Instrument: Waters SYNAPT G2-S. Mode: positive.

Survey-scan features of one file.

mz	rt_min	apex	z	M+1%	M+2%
643.1382	15.59	3.2e3	1	35	-
551.1836	15.59	1.7e3	-	-	-
162.1124	15.65	2.4e3	-	-	-
792.7001	15.65	2.2e3	1	49	-
766.6883	15.65	1.5e3	-	-	-
744.2290	15.65	1.3e3	-	-	-
764.2649	15.65	1.1e3	-	-	-
547.4683	15.65	1.0e3	-	-	-
801.6322	15.65	8.5e2	-	-	-
807.2859	15.65	6.0e2	-	-	-
821.7368	15.73	3.0e3	-	-	-
780.7041	15.73	2.7e3	1	61	-
815.6444	15.73	1.8e3	-	-	-
521.4536	15.73	1.5e3	-	-	-
495.4383	15.73	1.3e3	-	-	-
789.6270	15.73	1.2e3	-	-	-
832.7300	15.73	9.8e2	1	65	-
778.6864	15.73	9.6e2	-	-	-
475.1464	15.73	6.4e2	-	-	-
820.7330	15.79	5.7e3	1	29	-
794.7181	15.79	5.4e3	1	48	-
768.7030	15.79	3.5e3	1	59	-
806.7204	15.79	3.1e3	1	58	-
452.1007	15.79	2.3e3	-	-	-
599.5000	15.79	1.8e3	-	-	-
664.4576	15.79	1.8e3	-	-	-
841.6652	15.79	1.4e3	1	56	84
268.9777	15.79	1.4e3	-	-	-
792.7114	15.79	1.4e3	-	-	-
592.1437	15.79	1.0e3	-	-	-
578.2300	15.79	6.4e2	-	-	-
814.6287	15.79	6.0e2	-	-	-
192.9799	15.79	5.5e2	-	-	-
722.2689	15.79	5.3e2	-	-	-
808.7347	15.85	6.7e3	1	53	-
782.7188	15.85	5.0e3	1	69	-
834.7489	15.85	4.2e3	1	72	-
575.5001	15.85	2.8e3	1	42	-
846.7489	15.85	2.8e3	1	61	-
509.4541	15.85	2.3e3	1	35	-
817.6622	15.85	1.7e3	-	-	-
535.4682	15.85	1.7e3	-	-	-
829.6686	15.85	1.6e3	-	-	-
803.6426	15.85	1.2e3	-	-	-
818.7268	15.85	8.9e2	-	-	-
224.1277	15.85	6.3e2	-	-	-
617.1261	15.85	6.3e2	-	-	-
848.7652	15.94	6.5e3	1	73	-
537.4843	15.94	5.6e3	1	36	-
523.4689	15.94	5.2e3	1	34	-
549.4848	15.94	4.7e3	1	34	-
552.5026	15.94	2.8e3	-	-	-
563.4994	15.94	2.5e3	1	39	-
837.7616	15.94	2.2e3	-	-	-
601.5151	15.94	2.1e3	1	44	-
831.6813	15.94	1.8e3	-	-	-
845.6930	15.94	1.5e3	-	-	-
729.2019	15.94	1.4e3	-	-	-
844.6835	15.94	1.2e3	-	-	-
371.0994	15.94	1.1e3	-	-	-
726.2272	15.94	9.7e2	-	-	-
313.2729	15.94	9.7e2	-	-	-
445.1185	15.94	9.0e2	-	-	-
808.2955	15.94	6.3e2	-	-	-
836.1815	15.94	5.9e2	-	-	-
810.7497	16.00	7.4e3	1	46	-
836.7644	16.00	6.4e3	1	45	-
577.5156	16.00	5.6e3	1	42	-
430.0872	16.00	3.6e3	-	-	-
603.5304	16.00	3.4e3	1	47	-
763.2763	16.00	1.7e3	1	41	-
789.2050	16.00	1.7e3	-	-	-
505.0990	16.00	1.2e3	-	-	-
591.5311	16.00	1.0e3	-	-	-
594.2709	16.00	9.8e2	-	-	-
226.1437	16.00	7.8e2	-	-	-
607.2879	16.00	7.6e2	-	-	-
495.1893	16.00	7.3e2	-	-	-
207.0320	16.08	4.3e3	-	-	-
565.5150	16.08	3.0e3	1	40	-
579.5284	16.08	2.5e3	1	35	-
223.0632	16.08	1.6e3	-	-	-
845.7008	16.08	1.5e3	-	-	-
783.1834	16.08	1.4e3	-	-	-
668.6138	16.08	1.4e3	1	53	-
737.6353	16.08	7.7e2	-	-	-
191.0012	16.08	6.0e2	-	-	-
742.1922	16.14	3.0e3	1	45	-
342.0171	16.14	2.9e3	-	-	-
343.0146	16.14	2.2e3	-	-	-
799.3286	16.14	1.0e3	-	-	-
209.0112	16.14	9.7e2	-	-	-
643.2042	16.14	7.9e2	-	-	-
429.0864	16.22	7.4e3	-	-	-
838.7820	16.22	4.4e3	1	53	-
431.0847	16.22	2.7e3	1	29	-
721.2601	16.22	1.8e3	-	-	-
605.5436	16.22	1.4e3	-	-	-
121.0284	16.22	1.2e3	-	-	-
280.1888	16.22	8.9e2	-	-	-
714.2249	16.22	8.1e2	-	-	-
529.1081	16.22	5.8e2	-	-	-
446.1404	16.22	5.6e2	-	-	-
664.4515	16.28	3.2e3	-	-	-
494.1863	16.28	2.7e3	-	-	-
648.1157	16.28	1.2e3	-	-	-
208.0327	16.28	1.0e3	-	-	-
490.1680	16.28	8.0e2	-	-	-
744.2142	16.28	7.4e2	-	-	-
825.3035	16.28	7.0e2	-	-	-
149.0233	16.34	6.6e3	-	-	-
310.2001	16.34	4.3e3	-	-	-
724.7133	16.34	6.1e2	-	-	-
738.2696	16.42	1.0e3	-	-	-
482.1866	16.42	9.2e2	-	-	-
195.1554	16.42	8.9e2	-	-	-
105.0334	16.42	6.6e2	-	-	-
580.1391	16.48	2.5e3	-	-	-
743.2058	16.48	1.8e3	-	-	-
823.2567	16.48	1.1e3	-	-	-
267.9989	16.48	9.6e2	-	-	-
683.1962	16.48	9.5e2	-	-	-
495.2640	16.48	8.2e2	-	-	-
804.2197	16.48	8.1e2	-	-	-
311.2034	16.56	1.1e3	-	-	-
721.2478	16.56	1.1e3	-	-	-
607.5643	16.56	9.1e2	-	-	-
764.2210	16.56	9.0e2	-	-	-
725.1538	16.56	8.7e2	-	-	-
338.3404	16.56	8.6e2	-	-	-
807.2891	16.56	8.5e2	-	-	-
150.1124	16.56	7.8e2	-	-	-
793.6989	16.56	7.3e2	-	-	-
551.6283	16.62	3.5e3	1	22	-
837.2196	16.62	1.6e3	-	-	-
522.5937	16.62	1.4e3	-	-	-
237.1593	16.62	1.3e3	-	-	-
607.3885	16.62	1.3e3	1	53	-
475.1490	16.62	1.1e3	-	-	-
696.6459	16.62	1.1e3	-	-	-
265.0189	16.62	1.0e3	-	-	-
524.4721	16.62	8.3e2	-	-	-
226.1434	16.62	7.5e2	-	-	-
684.0872	16.62	6.6e2	-	-	-
284.2945	16.62	6.6e2	-	-	-
663.4500	16.71	6.8e3	-	-	-
399.1058	16.71	4.8e3	1	27	-
525.2090	16.71	2.5e3	1	41	-
705.2509	16.71	1.9e3	-	-	-
579.5377	16.71	1.2e3	-	-	-
324.9853	16.71	1.1e3	-	-	-
789.2214	16.71	9.2e2	-	-	-
325.2106	16.71	9.1e2	-	-	-
788.6114	16.71	8.4e2	-	-	-
352.3190	16.71	8.2e2	-	-	-
756.3054	16.71	8.1e2	-	-	-
427.3913	16.71	7.7e2	-	-	-
823.3626	16.71	7.7e2	-	-	-
518.1706	16.71	7.5e2	-	-	-
593.2712	16.77	2.3e3	-	-	-
417.0331	16.77	2.1e3	-	-	-
490.0539	16.77	1.2e3	-	-	-
297.0454	16.77	1.1e3	-	-	-
577.5055	16.77	1.0e3	-	-	-
328.2105	16.77	1.0e3	-	-	-
102.0914	16.77	9.5e2	-	-	-
665.4560	16.77	8.9e2	-	-	-
683.2055	16.77	8.7e2	-	-	-
150.0265	16.77	8.3e2	-	-	-
780.6994	16.77	6.8e2	-	-	-
225.1954	16.77	6.5e2	-	-	-
238.1801	16.77	5.8e2	-	-	-
268.9956	16.77	5.1e2	-	-	-
721.2552	16.83	2.0e3	-	-	-
555.2181	16.83	1.8e3	-	-	-
838.2304	16.83	1.4e3	-	-	-
693.1779	16.83	1.1e3	-	-	-
674.2386	16.83	9.9e2	-	-	-
540.1554	16.83	9.8e2	-	-	-
549.4778	16.83	9.2e2	-	-	-
441.3197	16.83	8.9e2	-	-	-
675.2284	16.83	8.5e2	-	-	-
327.9652	16.83	8.4e2	-	-	-
801.2043	16.83	7.4e2	-	-	-
176.1066	16.83	6.9e2	-	-	-
820.7394	16.83	6.6e2	-	-	-
649.1146	16.83	5.9e2	-	-	-
169.1334	16.91	6.9e3	-	-	-
512.1969	16.91	5.5e3	-	-	-
623.1633	16.91	4.5e3	-	-	-
266.9984	16.91	3.5e3	-	-	-
533.1050	16.91	3.0e3	1	31	-
195.1567	16.91	1.2e3	-	-	-
371.0632	16.91	1.2e3	-	-	-
292.1896	16.91	1.1e3	-	-	-
320.1563	16.91	8.1e2	-	-	-
769.2817	16.91	7.8e2	-	-	-
186.1847	16.91	7.7e2	-	-	-
787.3241	16.91	7.4e2	-	-	-
432.2779	16.91	7.0e2	-	-	-
386.0935	16.97	5.1e3	-	-	-
742.2015	16.97	2.6e3	-	-	-
837.2449	16.97	2.5e3	-	-	-
539.1690	16.97	1.4e3	-	-	-
755.2996	16.97	1.4e3	-	-	-
576.2655	16.97	1.3e3	-	-	-
399.2484	16.97	1.1e3	-	-	-
495.1906	16.97	9.9e2	-	-	-
224.1278	16.97	9.2e2	-	-	-
635.1699	16.97	7.8e2	-	-	-
711.2065	16.97	7.5e2	-	-	-
616.1772	16.97	7.3e2	-	-	-
415.0348	17.05	7.4e3	-	-	-
786.5970	17.05	3.3e3	1	50	-
504.1054	17.05	3.1e3	-	-	-
481.1831	17.05	2.8e3	-	-	-
210.1569	17.05	1.7e3	-	-	-
509.1775	17.05	1.2e3	-	-	-
181.1579	17.05	8.6e2	-	-	-
782.7149	17.05	7.2e2	-	-	-
705.2409	17.11	3.4e3	-	-	-
689.1949	17.11	3.2e3	-	-	-
664.4548	17.11	3.0e3	-	-	-
163.0388	17.11	2.4e3	-	-	-
194.0526	17.11	2.4e3	-	-	-
149.0597	17.11	1.4e3	-	-	-
242.2841	17.11	1.2e3	-	-	-
760.5758	17.11	1.2e3	-	-	-
722.2620	17.11	8.3e2	-	-	-
614.1779	17.19	6.2e3	-	-	-
837.2319	17.19	3.5e3	-	-	-
283.0481	17.19	3.1e3	-	-	-
489.0530	17.19	2.3e3	-	-	-
517.1672	17.19	2.1e3	-	-	-
400.9827	17.19	1.8e3	1	40	-
726.2247	17.19	1.5e3	-	-	-
758.5647	17.19	1.4e3	1	60	-
239.1475	17.19	9.0e2	-	-	-
624.1659	17.19	8.5e2	-	-	-
617.1287	17.19	8.1e2	-	-	-
445.0815	17.19	7.9e2	-	-	-
848.7561	17.19	7.5e2	-	-	-
416.3710	17.19	6.7e2	-	-	-
705.1757	17.19	6.5e2	-	-	-
487.5033	17.19	6.2e2	-	-	-
238.0787	17.25	2.2e3	-	-	-
743.1905	17.25	1.5e3	-	-	-
534.1936	17.25	1.4e3	-	-	-
710.2040	17.25	1.4e3	-	-	-
307.2003	17.25	1.0e3	-	-	-
506.1032	17.25	1.0e3	-	-	-
380.2927	17.25	9.5e2	-	-	-
512.4122	17.25	7.5e2	-	-	-
118.0652	17.25	7.1e2	-	-	-
325.1277	17.25	6.1e2	-	-	-
726.1550	17.25	6.0e2	-	-	-
503.1049	17.31	7.1e3	-	-	-
221.0837	17.31	4.9e3	1	25	-
665.1830	17.31	4.0e3	-	-	-
519.1357	17.31	3.6e3	-	-	-
281.1007	17.31	2.2e3	-	-	-
848.2327	17.31	2.2e3	-	-	-
520.1363	17.31	2.0e3	-	-	-
533.1412	17.31	1.2e3	-	-	-
387.0957	17.31	1.2e3	-	-	-
841.2705	17.31	1.1e3	-	-	-
690.1973	17.31	1.1e3	-	-	-
369.3826	17.31	7.5e2	-	-	-
673.2243	17.40	5.8e3	-	-	-
474.1451	17.40	3.8e3	-	-	-
308.1847	17.40	3.0e3	-	-	-
768.3122	17.40	1.7e3	-	-	-
328.2087	17.40	1.3e3	-	-	-
290.1738	17.40	9.0e2	-	-	-
522.1342	17.40	8.5e2	-	-	-
170.1364	17.40	8.5e2	-	-	-
537.2081	17.40	8.4e2	-	-	-
291.9931	17.40	8.2e2	-	-	-
521.1261	17.40	7.3e2	-	-	-
227.2003	17.40	7.0e2	-	-	-
256.2633	17.40	6.1e2	-	-	-
210.1840	17.46	1.0e3	-	-	-
549.1473	17.46	9.7e2	-	-	-
841.3958	17.46	9.3e2	-	-	-
297.2162	17.54	1.5e3	-	-	-
841.2897	17.54	1.3e3	-	-	-
804.2100	17.54	1.2e3	-	-	-
725.1472	17.54	1.2e3	-	-	-
308.0249	17.54	9.4e2	-	-	-
643.1477	17.54	9.2e2	-	-	-
608.3849	17.54	9.0e2	-	-	-
167.1550	17.54	8.3e2	-	-	-
770.2548	17.54	7.4e2	-	-	-
499.1502	17.54	6.4e2	-	-	-
717.2103	17.54	5.8e2	-	-	-
540.1601	17.60	1.4e3	-	-	-
774.1965	17.60	9.7e2	-	-	-
788.6027	17.60	9.7e2	-	-	-
604.5357	17.60	9.6e2	-	-	-
418.0328	17.60	8.5e2	-	-	-
839.2465	17.60	6.9e2	-	-	-
401.9833	17.60	6.9e2	-	-	-
238.1807	17.60	6.8e2	-	-	-
388.3922	17.60	6.7e2	-	-	-
328.9630	17.60	5.5e2	-	-	-
505.1029	17.68	2.4e3	-	-	-
294.2054	17.68	1.7e3	-	-	-
639.1707	17.68	1.2e3	-	-	-
443.1321	17.68	1.2e3	-	-	-
788.6149	17.68	1.1e3	-	-	-
691.2326	17.68	9.5e2	-	-	-
432.0849	17.68	9.0e2	-	-	-
311.2931	17.68	8.7e2	-	-	-
693.1755	17.68	8.1e2	-	-	-
495.1917	17.68	7.8e2	-	-	-
709.2085	17.68	6.5e2	-	-	-
282.0507	17.74	5.1e3	-	-	-
779.1433	17.74	1.7e3	-	-	-
701.2180	17.74	1.1e3	-	-	-
687.2396	17.74	8.5e2	-	-	-
814.2023	17.80	5.5e3	1	37	-
133.0858	17.80	2.0e3	-	-	-
177.1118	17.80	1.4e3	-	-	-
402.3565	17.80	1.1e3	-	-	-
206.1172	17.80	1.0e3	-	-	-
730.1828	17.80	9.8e2	-	-	-
622.2476	17.80	8.1e2	-	-	-
236.1637	17.80	8.0e2	-	-	-
181.1334	17.80	7.8e2	-	-	-
107.0856	17.80	7.2e2	-	-	-
539.1601	17.88	3.3e3	-	-	-
416.0350	17.88	2.8e3	-	-	-
592.1494	17.88	2.6e3	-	-	-
326.9648	17.88	2.4e3	-	-	-
371.2258	17.88	1.6e3	-	-	-
666.1878	17.88	1.4e3	-	-	-
576.2632	17.88	1.3e3	-	-	-
283.2624	17.88	9.9e2	-	-	-
212.1641	17.88	9.7e2	-	-	-
765.2811	17.88	9.3e2	-	-	-
491.0512	17.88	8.9e2	-	-	-
706.2453	17.88	8.5e2	-	-	-
820.7318	17.88	7.3e2	-	-	-
679.2442	17.94	1.9e3	-	-	-
521.1352	17.94	1.3e3	-	-	-
708.2638	17.94	1.3e3	-	-	-
699.2063	17.94	1.2e3	-	-	-
787.5919	17.94	1.1e3	-	-	-
250.1911	17.94	6.2e2	-	-	-
639.1858	18.03	2.8e3	-	-	-
818.2254	18.03	2.5e3	-	-	-
615.1781	18.03	2.4e3	-	-	-
327.2001	18.03	1.9e3	-	-	-
578.2206	18.03	1.6e3	-	-	-
825.2860	18.03	1.5e3	-	-	-
744.2218	18.03	9.7e2	-	-	-
722.2712	18.03	9.7e2	-	-	-
743.1884	18.03	9.7e2	-	-	-
252.1954	18.03	8.3e2	-	-	-
237.2318	18.03	8.0e2	-	-	-
774.2248	18.03	7.7e2	-	-	-
534.2000	18.03	6.8e2	-	-	-
668.6200	18.03	6.6e2	-	-	-
299.1602	18.03	6.5e2	-	-	-
125.1074	18.03	6.3e2	-	-	-
133.0637	18.03	6.3e2	-	-	-
783.1886	18.09	2.2e3	-	-	-
768.3041	18.09	1.9e3	-	-	-
237.1957	18.09	1.5e3	-	-	-
212.2007	18.09	1.1e3	-	-	-
643.2073	18.09	1.0e3	-	-	-
184.1694	18.09	9.4e2	-	-	-
808.7406	18.09	7.5e2	-	-	-
577.2412	18.09	6.3e2	-	-	-
432.2786	18.09	6.0e2	-	-	-
575.2610	18.17	2.9e3	-	-	-
580.1425	18.17	2.3e3	-	-	-
109.1011	18.17	1.9e3	-	-	-
840.3906	18.17	1.9e3	-	-	-
751.2262	18.17	1.4e3	-	-	-
789.2240	18.17	1.1e3	-	-	-
769.2394	18.17	1.1e3	-	-	-
166.1590	18.17	1.0e3	-	-	-
594.2737	18.17	1.0e3	-	-	-
821.2257	18.17	5.9e2	-	-	-
830.2256	18.23	7.3e3	1	50	-
720.2612	18.23	5.1e3	-	-	-
723.2695	18.23	2.0e3	-	-	-
786.6065	18.23	1.6e3	-	-	-
787.3150	18.23	1.4e3	-	-	-
772.1806	18.23	1.4e3	-	-	-
513.1999	18.23	1.2e3	-	-	-
807.2884	18.23	1.1e3	-	-	-
468.1712	18.23	1.0e3	-	-	-
783.2994	18.23	7.4e2	-	-	-
388.3397	18.23	7.2e2	-	-	-
401.2644	18.23	6.5e2	-	-	-
210.1852	18.29	1.1e3	-	-	-
430.3865	18.29	1.1e3	-	-	-
775.2141	18.29	1.0e3	-	-	-
